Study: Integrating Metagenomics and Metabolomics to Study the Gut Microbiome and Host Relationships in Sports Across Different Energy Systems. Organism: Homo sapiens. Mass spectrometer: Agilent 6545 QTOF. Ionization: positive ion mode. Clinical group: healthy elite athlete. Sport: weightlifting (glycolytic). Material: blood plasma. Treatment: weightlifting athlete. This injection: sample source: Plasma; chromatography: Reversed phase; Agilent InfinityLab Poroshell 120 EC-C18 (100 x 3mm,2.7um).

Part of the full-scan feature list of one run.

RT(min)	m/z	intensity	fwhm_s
0.19	222.113	1.5e3	17
0.22	195.121	1.3e3	5
0.36	117.935	1.3e3	8
0.41	107.950	1.4e3	10
0.45	117.935	1.6e3	6
0.55	959.965	6.4e3	4
0.55	110.072	6.4e3	6
0.57	200.040	6.6e3	3
0.59	82.945	4.6e3	3
0.59	96.940	2.4e3	5
0.60	612.825	1.6e3	5
0.62	390.991	5.7e3	4
0.62	164.930	5.6e3	4
0.62	269.049	5.1e3	4
0.64	279.057	5.6e3	4
0.64	85.029	5.4e3	4
0.64	145.050	5.0e3	3
0.64	172.133	4.0e3	3
0.64	369.010	3.9e3	4
0.64	959.198	3.6e3	4
0.64	258.111	2.6e3	4
0.64	704.045	2.6e3	3
0.64	138.055	2.5e3	3
0.64	271.090	1.7e3	6
0.64	98.097	1.7e3	3
0.65	485.359	4.9e3	4
0.65	682.063	4.8e3	6
0.65	142.087	4.2e3	4
0.65	367.992	3.5e3	5
0.65	135.044	2.7e3	4
0.65	137.046	1.8e3	3
0.65	115.070	1.6e3	8
0.65	355.014	1.4e3	9
0.67	136.076	7.9e3	4
0.67	134.045	6.8e3	8
0.67	116.071	6.5e3	12
0.67	104.071	6.2e3	10
0.67	294.134	6.1e3	9
0.67	88.039	5.7e3	9
0.67	123.044	5.4e3	4
0.67	119.049	4.8e3	4
0.67	324.002	4.8e3	7
0.67	990.128	4.0e3	5
0.67	133.082	4.0e3	12
0.67	130.050	3.6e3	15
0.67	133.091	3.3e3	10
0.67	294.149	3.3e3	10
0.67	698.037	2.9e3	5
0.67	923.219	2.2e3	6
0.67	287.055	1.9e3	7
0.67	203.103	1.9e3	11
0.67	383.967	1.8e3	6
0.67	937.209	1.6e3	5
0.67	115.079	1.4e3	7
0.67	658.084	1.4e3	3
0.67	70.065	1.4e3	15
0.67	147.044	1.3e3	4
0.67	631.130	1.3e3	5
0.67	950.177	1.3e3	5
0.67	158.044	1.3e3	8
0.69	676.054	6.6e3	7
0.69	968.143	6.3e3	6
0.69	901.238	6.0e3	8
0.69	188.079	5.8e3	9
0.69	915.228	3.2e3	6
0.69	146.045	2.5e3	9
0.69	641.109	2.2e3	6
0.69	636.104	2.1e3	9
0.69	133.101	2.1e3	10
0.69	1005.084	2.0e3	5
0.69	264.988	1.9e3	7
0.69	56.064	1.1e3	10
0.70	161.089	7.5e3	5
0.70	235.093	7.3e3	15
0.70	983.102	4.6e3	7
0.70	928.196	2.9e3	6
0.70	609.149	2.8e3	9
0.70	607.161	2.3e3	7
0.70	129.066	2.2e3	8
0.70	142.050	2.2e3	12
0.70	143.082	2.2e3	12
0.70	100.039	2.2e3	6
0.70	872.185	1.9e3	7
0.70	130.074	1.2e3	13
0.72	243.006	5.0e3	18
0.72	189.087	3.2e3	19
0.72	349.018	2.8e3	14
0.72	136.931	1.9e3	8
0.72	342.014	1.5e3	13
0.72	162.078	1.5e3	10
0.72	350.018	1.3e3	13
0.72	639.149	1.2e3	9
0.74	87.063	2.9e3	10
0.74	691.013	2.6e3	23
0.74	174.009	2.1e3	21
0.74	662.059	1.5e3	16
0.74	231.056	1.3e3	18
0.74	331.072	1.3e3	6
0.74	271.051	1.2e3	13
0.75	112.100	5.0e3	21
